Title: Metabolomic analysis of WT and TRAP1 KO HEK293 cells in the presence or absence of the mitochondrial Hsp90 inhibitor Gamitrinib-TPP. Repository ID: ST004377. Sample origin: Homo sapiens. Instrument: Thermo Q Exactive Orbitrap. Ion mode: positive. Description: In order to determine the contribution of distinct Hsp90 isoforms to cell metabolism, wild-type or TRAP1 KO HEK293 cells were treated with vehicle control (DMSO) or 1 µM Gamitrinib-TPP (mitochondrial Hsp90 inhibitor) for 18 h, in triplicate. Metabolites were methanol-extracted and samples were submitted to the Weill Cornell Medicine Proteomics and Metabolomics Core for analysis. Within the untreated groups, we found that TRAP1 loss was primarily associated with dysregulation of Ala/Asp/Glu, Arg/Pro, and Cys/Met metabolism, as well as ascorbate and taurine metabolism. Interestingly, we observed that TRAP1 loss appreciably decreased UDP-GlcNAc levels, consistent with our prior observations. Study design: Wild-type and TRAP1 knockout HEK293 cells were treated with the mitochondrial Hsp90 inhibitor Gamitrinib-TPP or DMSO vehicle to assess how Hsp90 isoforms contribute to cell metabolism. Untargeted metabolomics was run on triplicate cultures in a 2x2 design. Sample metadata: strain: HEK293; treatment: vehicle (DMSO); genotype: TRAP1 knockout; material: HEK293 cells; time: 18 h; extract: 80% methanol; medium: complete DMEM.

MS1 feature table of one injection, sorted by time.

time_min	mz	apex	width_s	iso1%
7.33	184.097	1.1e5	14	-
7.33	332.096	5.3e4	11	-
7.33	85.028	5.0e4	6	-
7.33	610.184	2.5e4	9	-
7.33	460.224	2.2e4	7	-
7.33	127.075	1.6e4	30	-
7.35	299.091	6.9e4	12	-
7.35	132.091	5.7e4	12	-
7.35	411.142	4.8e4	12	-
7.35	346.073	4.6e4	12	-
7.35	303.191	4.6e4	11	-
7.35	118.093	4.2e4	18	-
7.35	389.159	3.6e4	11	-
7.35	321.202	2.5e4	9	-
7.37	118.090	1.8e5	16	15
7.37	269.088	1.1e5	17	17
7.37	280.055	8.9e4	12	-
7.37	205.120	7.3e4	7	-
7.37	322.040	5.0e4	14	-
7.37	118.078	3.8e4	11	-
7.37	124.076	3.3e4	40	-
7.37	367.059	3.2e4	14	39
7.37	118.076	2.7e4	14	-
7.37	390.037	2.6e4	10	-
7.39	235.165	2.6e5	11	12
7.39	118.081	1.8e5	7	-
7.39	368.055	1.2e5	15	-
7.39	346.084	7.1e4	12	-
7.39	483.193	6.7e4	7	-
7.39	505.174	4.3e4	7	-
7.39	327.077	3.0e4	11	-
7.39	155.081	3.0e4	20	-
7.39	395.163	2.7e4	12	-
7.39	324.091	2.6e4	11	-
7.39	154.086	2.1e4	16	-
7.41	119.083	1.0e5	18	-
7.41	304.074	6.3e4	15	-
7.41	349.059	4.6e4	15	-
7.41	220.109	3.8e4	9	-
7.41	257.147	3.7e4	8	-
7.41	288.191	2.7e4	14	-
7.41	134.060	2.5e4	25	-
7.41	472.029	2.4e4	14	-
7.41	181.094	2.3e4	7	-
7.41	209.102	2.3e4	22	-
7.41	365.920	1.9e4	15	-
7.41	365.033	1.8e4	6	-
7.41	167.031	1.6e4	9	-
7.43	305.124	8.7e4	19	19
7.43	340.068	4.2e4	11	-
7.43	370.045	2.6e4	8	-
7.43	446.032	2.1e4	11	-
7.43	313.051	1.8e4	14	-
7.45	78.956	3.8e4	97	-
7.45	220.971	1.6e4	9	-
7.45	218.034	1.5e4	5	-
7.48	209.092	6.8e4	18	-
7.48	310.128	1.9e4	11	-
7.50	256.175	1.9e4	63	-
7.50	213.160	1.5e4	16	-
7.52	315.166	2.5e5	10	18
7.52	220.069	2.5e4	10	-
7.52	187.180	2.1e4	8	-
7.52	344.984	1.9e4	9	-
7.52	173.165	1.8e4	15	-
7.52	96.922	1.7e4	13	-
7.52	154.122	1.7e4	15	-
7.52	193.143	1.6e4	19	-
7.52	223.008	1.6e4	9	-
7.54	192.102	5.8e4	16	-
7.54	180.077	4.9e4	14	-
7.56	146.019	2.2e5	363	6
7.56	103.087	1.5e5	54	-
7.56	155.054	9.1e4	19	-
7.56	120.966	5.8e4	282	-
7.56	111.092	3.6e4	9	-
7.56	292.044	2.2e4	29	-
7.56	182.081	1.9e4	14	-
7.56	115.075	1.8e4	11	-
7.56	126.103	1.5e4	9	-
7.58	301.150	9.4e4	13	16
7.58	188.128	5.1e4	19	-
7.58	124.024	3.4e4	142	-
7.58	226.180	1.7e4	19	-
7.58	301.036	1.7e4	13	-
7.58	342.051	1.6e4	8	-
7.58	207.124	1.6e4	5	-
7.60	271.096	1.0e5	18	-
7.60	176.029	8.8e4	14	-
7.60	277.101	7.7e4	40	-
7.60	217.092	4.6e4	15	-
7.60	475.986	3.3e4	19	-
7.60	232.032	2.9e4	20	-
7.60	186.039	2.8e4	9	-
7.60	132.085	2.5e4	14	-
7.60	274.042	2.4e4	29	-
7.60	432.238	2.4e4	13	-
7.60	164.057	2.4e4	15	-
7.60	252.102	2.3e4	15	-
7.60	369.134	2.1e4	11	-
7.60	487.131	1.8e4	13	-
7.60	400.080	1.8e4	17	-
7.60	230.113	1.7e4	9	-
7.60	153.102	1.6e4	74	-
7.60	202.144	1.5e4	72	-
7.62	133.099	2.3e5	8	6
7.62	329.142	1.8e5	14	12
7.62	132.110	9.0e4	16	-
7.62	361.164	4.0e4	11	-
7.62	476.201	4.0e4	10	-
7.62	214.091	4.0e4	60	-
7.62	416.260	2.5e4	9	-
7.62	438.242	2.4e4	8	-
7.62	174.132	2.2e4	6	-
7.62	98.071	1.9e4	50	-
7.62	251.068	1.9e4	18	-
7.62	82.065	1.8e4	18	-
7.62	147.113	1.8e4	16	-
7.62	610.183	1.7e4	25	-
7.62	130.098	1.6e4	41	-
7.62	105.996	1.6e4	30	-
7.64	133.107	1.2e5	13	-
7.64	342.170	9.4e4	13	-
7.64	364.151	9.2e4	13	17
7.64	132.111	8.2e4	11	-
7.64	211.996	5.9e4	15	-
7.64	298.061	4.6e4	15	-
7.64	383.146	3.7e4	9	-
7.64	187.057	3.5e4	17	-
7.64	460.224	2.4e4	8	-
7.64	348.174	2.2e4	14	-
7.64	198.209	1.5e4	9	-
7.67	132.109	1.7e5	13	-
7.67	293.078	1.4e5	22	-
7.67	134.108	1.2e5	18	-
7.67	174.124	6.6e4	15	-
7.67	234.024	6.3e4	19	-
7.67	405.128	5.7e4	15	-
7.67	282.030	4.9e4	19	-
7.67	345.187	3.6e4	11	-
7.67	175.119	3.6e4	17	-
7.67	167.082	3.2e4	70	-
7.67	389.150	3.1e4	13	-
7.67	236.074	2.7e4	22	-
7.67	435.106	1.9e4	11	-
7.67	164.143	1.8e4	123	-
7.67	167.101	1.7e4	27	-
7.67	387.100	1.7e4	9	-
7.67	249.998	1.7e4	10	-
7.67	262.059	1.6e4	6	-
7.67	413.124	1.6e4	9	-
7.67	274.017	1.6e4	19	-
7.67	296.052	1.5e4	10	-
7.67	131.090	1.5e4	10	-
7.69	248.149	2.5e5	14	12
7.69	258.069	1.8e5	20	9
7.69	146.081	1.0e5	17	-
7.69	236.021	2.4e4	19	-
7.69	115.075	1.9e4	50	-
7.69	147.998	1.9e4	70	-
7.69	100.051	1.8e4	104	-
7.69	87.093	1.7e4	10	-
7.69	277.023	1.6e4	10	-
7.69	140.057	1.6e4	12	-
7.71	216.058	1.4e5	22	-
7.71	168.063	8.5e4	13	-
7.71	244.932	4.7e4	69	-
7.71	454.004	3.3e4	15	-
7.71	166.107	2.8e4	80	-
7.71	118.123	2.4e4	52	-
7.71	219.134	2.4e4	14	-
7.71	364.033	2.2e4	18	-
7.71	322.022	2.1e4	22	-
7.71	245.149	1.9e4	8	-
7.71	305.170	1.7e4	5	-
7.71	354.285	1.6e4	80	-
7.71	367.169	1.6e4	13	-
7.71	102.066	1.5e4	19	-
7.71	262.943	1.5e4	21	-
7.71	252.051	1.5e4	14	-
7.73	416.057	2.5e4	9	-
7.73	151.087	2.3e4	161	-
7.73	236.050	1.7e4	6	-
7.73	380.868	1.7e4	51	-
7.73	143.118	1.6e4	67	-
7.73	316.027	1.5e4	18	-
7.73	227.029	1.5e4	9	-
7.73	151.073	1.5e4	10	-
7.75	334.054	6.5e4	37	-
7.75	196.058	5.9e4	13	-
7.75	174.076	4.6e4	13	-
7.75	318.077	4.1e4	22	-
7.75	171.101	1.6e4	17	-
7.75	202.969	1.6e4	36	-
7.75	400.244	1.5e4	10	-
7.77	156.065	4.2e4	16	-
7.79	214.064	6.1e4	17	-
7.79	200.997	1.5e4	75	-
7.82	138.055	1.2e5	25	-
7.82	140.969	2.8e4	13	-
